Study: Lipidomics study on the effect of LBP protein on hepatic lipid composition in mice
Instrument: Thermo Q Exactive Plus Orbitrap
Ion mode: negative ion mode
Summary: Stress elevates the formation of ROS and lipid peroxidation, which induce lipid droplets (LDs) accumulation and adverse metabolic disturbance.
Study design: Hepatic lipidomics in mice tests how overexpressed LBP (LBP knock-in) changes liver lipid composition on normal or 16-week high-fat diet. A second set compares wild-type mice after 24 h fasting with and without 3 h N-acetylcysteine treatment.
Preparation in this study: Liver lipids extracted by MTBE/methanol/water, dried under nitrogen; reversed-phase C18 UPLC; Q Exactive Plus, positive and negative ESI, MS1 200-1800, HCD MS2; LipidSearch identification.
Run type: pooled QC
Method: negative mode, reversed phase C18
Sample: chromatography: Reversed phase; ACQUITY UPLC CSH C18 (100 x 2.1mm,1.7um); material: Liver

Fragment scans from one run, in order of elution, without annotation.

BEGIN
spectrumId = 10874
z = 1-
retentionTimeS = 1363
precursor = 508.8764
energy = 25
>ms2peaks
87.470;0.08
101.481;0.07
174.955;0.29
184.876;0.07
208.661;0.08
229.675;0.08
231.689;0.08
298.467;0.08
304.914;1.00
END

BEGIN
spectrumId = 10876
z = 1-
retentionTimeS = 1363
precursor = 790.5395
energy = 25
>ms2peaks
301.208;0.72
301.241;0.94
327.233;1.00
773.242;0.74
790.533;0.82
END

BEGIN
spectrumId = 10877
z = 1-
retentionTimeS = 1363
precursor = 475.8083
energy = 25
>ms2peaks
180.178;0.33
185.093;0.26
226.781;1.00
301.226;0.65
354.903;0.30
401.809;0.58
END

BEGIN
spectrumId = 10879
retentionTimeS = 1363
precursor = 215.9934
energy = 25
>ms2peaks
144.008;0.02
157.862;0.01
215.993;1.00
END

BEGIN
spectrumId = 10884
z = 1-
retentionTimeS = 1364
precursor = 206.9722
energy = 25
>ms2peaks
118.992;0.13
121.029;0.04
162.982;1.00
206.972;0.47
END

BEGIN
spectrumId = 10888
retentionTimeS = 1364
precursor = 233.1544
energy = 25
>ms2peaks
89.935;0.02
97.065;0.02
100.925;0.03
116.920;0.03
144.894;0.03
159.065;0.09
164.926;0.03
176.942;0.02
188.942;0.07
233.154;1.00
END

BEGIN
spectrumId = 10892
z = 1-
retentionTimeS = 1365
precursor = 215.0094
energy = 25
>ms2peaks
214.960;0.01
215.009;1.00
215.048;0.01
215.058;0.01
215.128;0.01
END

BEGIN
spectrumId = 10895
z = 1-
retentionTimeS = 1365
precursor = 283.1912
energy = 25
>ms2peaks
129.826;0.10
239.203;0.15
265.180;0.19
283.193;1.00
END

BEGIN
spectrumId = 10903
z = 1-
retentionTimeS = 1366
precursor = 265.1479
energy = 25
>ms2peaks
96.959;0.05
265.148;1.00
END

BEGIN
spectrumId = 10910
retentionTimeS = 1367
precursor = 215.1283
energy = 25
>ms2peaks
214.961;0.01
214.970;0.01
215.009;1.00
215.048;0.01
215.058;0.01
215.128;0.01
END

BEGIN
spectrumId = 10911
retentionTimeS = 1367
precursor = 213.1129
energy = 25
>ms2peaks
97.119;0.11
118.923;0.29
151.113;0.23
169.087;0.12
169.122;0.27
191.024;0.12
195.102;0.14
197.990;0.21
213.113;1.00
END

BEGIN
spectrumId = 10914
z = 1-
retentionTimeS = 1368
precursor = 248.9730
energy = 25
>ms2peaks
112.985;0.03
154.973;0.01
248.973;1.00
END

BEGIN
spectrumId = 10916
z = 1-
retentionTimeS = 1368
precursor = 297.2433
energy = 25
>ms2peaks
297.001;0.04
297.114;0.05
297.205;0.10
297.243;1.00
END

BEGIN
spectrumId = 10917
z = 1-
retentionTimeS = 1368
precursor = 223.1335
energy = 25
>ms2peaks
110.946;0.20
111.974;0.16
124.886;0.17
135.081;0.17
146.898;0.17
151.907;0.17
161.885;0.25
162.892;0.45
176.979;0.19
179.106;0.43
181.123;0.35
190.888;0.32
223.133;1.00
END

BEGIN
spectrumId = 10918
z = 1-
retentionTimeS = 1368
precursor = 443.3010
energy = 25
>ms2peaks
110.930;0.36
113.023;1.00
229.273;0.33
301.223;0.35
428.707;0.34
END

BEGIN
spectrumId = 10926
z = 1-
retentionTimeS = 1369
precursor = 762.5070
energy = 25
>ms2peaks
144.906;0.60
194.874;0.40
255.233;0.73
283.242;0.65
301.235;0.42
327.233;1.00
344.152;0.42
762.501;0.74
END

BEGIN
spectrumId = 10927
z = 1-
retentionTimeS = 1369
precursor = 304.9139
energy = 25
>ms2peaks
146.961;0.16
174.955;1.00
226.918;0.06
301.216;0.06
END

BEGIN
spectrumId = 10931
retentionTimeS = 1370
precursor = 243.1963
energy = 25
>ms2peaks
146.960;0.32
174.955;1.00
225.149;0.07
228.155;0.08
243.197;0.22
END

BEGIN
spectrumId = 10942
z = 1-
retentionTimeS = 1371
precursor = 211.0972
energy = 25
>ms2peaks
123.080;0.25
139.112;0.29
139.896;0.27
148.828;0.24
166.958;0.35
167.071;0.31
167.107;0.65
167.143;0.67
182.954;0.62
183.138;0.22
211.097;1.00
END

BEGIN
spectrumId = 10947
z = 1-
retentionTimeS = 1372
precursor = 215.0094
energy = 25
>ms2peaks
214.960;0.01
215.009;1.00
215.048;0.01
215.058;0.01
215.127;0.01
END

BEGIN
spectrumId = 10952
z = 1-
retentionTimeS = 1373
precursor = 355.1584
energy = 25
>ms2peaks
100.071;0.22
208.009;0.21
235.231;0.24
242.090;0.23
355.159;1.00
END

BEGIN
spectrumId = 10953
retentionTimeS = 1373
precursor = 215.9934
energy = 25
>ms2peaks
125.873;0.01
144.008;0.02
157.862;0.01
172.004;0.01
215.993;1.00
END

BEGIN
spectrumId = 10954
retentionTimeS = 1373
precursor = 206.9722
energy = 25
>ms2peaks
118.992;0.14
121.029;0.05
162.982;1.00
163.112;0.04
206.972;0.51
END

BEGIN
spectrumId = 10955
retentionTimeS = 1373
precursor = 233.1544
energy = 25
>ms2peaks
97.065;0.04
100.925;0.03
116.920;0.04
145.922;0.03
159.065;0.07
164.926;0.05
176.942;0.03
188.942;0.05
233.154;1.00
END

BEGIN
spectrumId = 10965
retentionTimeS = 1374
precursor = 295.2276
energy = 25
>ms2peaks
83.076;0.09
115.919;0.17
158.976;0.29
164.927;0.15
175.860;0.08
183.140;0.07
227.065;0.27
295.228;1.00
END

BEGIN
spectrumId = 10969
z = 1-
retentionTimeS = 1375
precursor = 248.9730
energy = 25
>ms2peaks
112.985;0.03
154.973;0.01
180.912;0.01
248.973;1.00
END

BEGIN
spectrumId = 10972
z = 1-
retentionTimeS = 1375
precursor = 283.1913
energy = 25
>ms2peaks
78.046;0.11
89.973;0.13
92.870;0.11
103.902;0.12
106.914;0.12
193.031;0.12
221.190;0.17
228.791;0.13
228.813;0.12
251.931;0.12
265.180;0.25
283.193;1.00
END

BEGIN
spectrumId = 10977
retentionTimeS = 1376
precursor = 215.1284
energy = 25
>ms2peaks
214.959;0.01
215.009;1.00
215.048;0.01
215.057;0.01
215.127;0.01
END

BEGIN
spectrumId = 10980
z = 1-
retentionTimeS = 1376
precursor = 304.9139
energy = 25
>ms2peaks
146.960;0.18
174.955;1.00
301.230;0.06
END

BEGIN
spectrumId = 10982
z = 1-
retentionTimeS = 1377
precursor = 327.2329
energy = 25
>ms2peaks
75.008;0.43
93.032;0.28
110.934;0.26
153.984;0.31
168.043;0.31
226.921;0.82
283.244;0.50
301.199;0.36
301.234;0.55
327.229;1.00
END

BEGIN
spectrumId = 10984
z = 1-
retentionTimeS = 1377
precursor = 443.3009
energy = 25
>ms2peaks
82.379;0.28
87.658;0.35
92.251;0.27
98.271;0.35
108.550;0.31
113.023;1.00
121.627;0.28
230.431;0.36
341.021;0.32
371.380;0.26
END

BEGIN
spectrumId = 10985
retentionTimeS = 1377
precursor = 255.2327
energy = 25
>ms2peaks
255.127;0.04
255.161;0.10
255.196;0.12
255.232;1.00
END

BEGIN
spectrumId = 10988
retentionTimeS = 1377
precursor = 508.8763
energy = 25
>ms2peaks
174.955;0.31
197.208;0.08
301.220;0.13
304.914;1.00
END

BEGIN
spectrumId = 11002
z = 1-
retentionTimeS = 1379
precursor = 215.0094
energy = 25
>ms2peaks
214.961;0.01
214.970;0.01
215.009;1.00
215.048;0.01
215.059;0.01
215.127;0.01
END

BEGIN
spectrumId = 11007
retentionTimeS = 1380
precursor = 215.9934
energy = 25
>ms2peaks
144.008;0.02
157.862;0.01
215.993;1.00
END

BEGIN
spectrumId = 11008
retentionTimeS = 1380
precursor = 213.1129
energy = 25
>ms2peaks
118.923;0.48
125.096;0.13
151.111;0.28
169.086;0.24
169.122;0.44
195.102;0.18
197.990;0.20
213.113;1.00
END

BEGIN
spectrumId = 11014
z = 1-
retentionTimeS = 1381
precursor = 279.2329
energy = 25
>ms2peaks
227.042;0.03
279.233;1.00
END

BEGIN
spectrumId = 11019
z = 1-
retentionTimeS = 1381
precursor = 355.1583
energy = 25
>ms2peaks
240.034;0.19
301.234;0.30
321.146;0.20
355.158;1.00
END

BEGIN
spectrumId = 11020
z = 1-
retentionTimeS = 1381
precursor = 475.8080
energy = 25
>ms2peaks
107.040;0.49
110.935;0.46
120.937;0.44
168.050;0.54
349.259;0.47
401.809;1.00
462.776;0.52
475.803;0.83
END

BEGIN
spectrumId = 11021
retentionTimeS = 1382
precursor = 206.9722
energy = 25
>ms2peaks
118.992;0.18
162.982;1.00
206.972;0.50
END

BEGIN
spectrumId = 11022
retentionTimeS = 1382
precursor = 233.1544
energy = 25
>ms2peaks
97.065;0.04
97.993;0.02
100.924;0.02
116.919;0.05
159.065;0.11
176.943;0.03
188.942;0.06
233.154;1.00
END

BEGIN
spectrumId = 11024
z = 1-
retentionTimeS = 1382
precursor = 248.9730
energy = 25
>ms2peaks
112.984;0.03
154.973;0.01
248.973;1.00
END

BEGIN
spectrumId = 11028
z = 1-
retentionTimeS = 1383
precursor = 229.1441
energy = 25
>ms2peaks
182.954;0.39
211.133;0.18
229.144;1.00
END

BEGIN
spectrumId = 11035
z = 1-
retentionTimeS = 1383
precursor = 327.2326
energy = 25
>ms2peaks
146.938;0.44
190.926;0.42
226.909;0.62
274.296;0.38
283.244;1.00
289.361;0.40
301.200;0.50
301.233;0.78
END

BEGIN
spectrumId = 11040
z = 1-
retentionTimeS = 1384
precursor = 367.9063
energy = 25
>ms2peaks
107.015;0.42
110.945;0.35
187.941;1.00
204.117;0.38
231.932;0.75
258.794;0.43
301.215;0.69
313.710;0.41
END

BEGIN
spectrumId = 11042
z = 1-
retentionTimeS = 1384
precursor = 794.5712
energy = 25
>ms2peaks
176.831;0.41
226.755;0.68
226.776;0.66
301.228;1.00
315.879;0.48
624.372;0.46
END

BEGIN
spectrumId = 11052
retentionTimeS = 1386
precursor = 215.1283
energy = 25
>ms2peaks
214.961;0.01
214.971;0.01
215.009;1.00
215.048;0.01
215.058;0.01
215.127;0.01
END

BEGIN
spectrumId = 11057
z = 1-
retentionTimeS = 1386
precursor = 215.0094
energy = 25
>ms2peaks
214.960;0.01
215.009;1.00
215.048;0.01
215.057;0.01
215.128;0.01
END

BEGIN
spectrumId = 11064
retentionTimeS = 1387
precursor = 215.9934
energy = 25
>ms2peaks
125.872;0.01
144.008;0.01
215.993;1.00
END

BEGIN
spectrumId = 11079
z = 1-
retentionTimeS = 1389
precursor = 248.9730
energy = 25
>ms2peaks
112.985;0.03
154.973;0.01
248.973;1.00
END

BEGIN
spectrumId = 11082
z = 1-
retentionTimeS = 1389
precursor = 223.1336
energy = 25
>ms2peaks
110.932;0.16
112.991;0.13
146.897;0.22
162.892;0.26
176.979;0.19
179.070;0.19
179.107;0.35
181.123;0.20
190.889;0.17
223.133;1.00
END
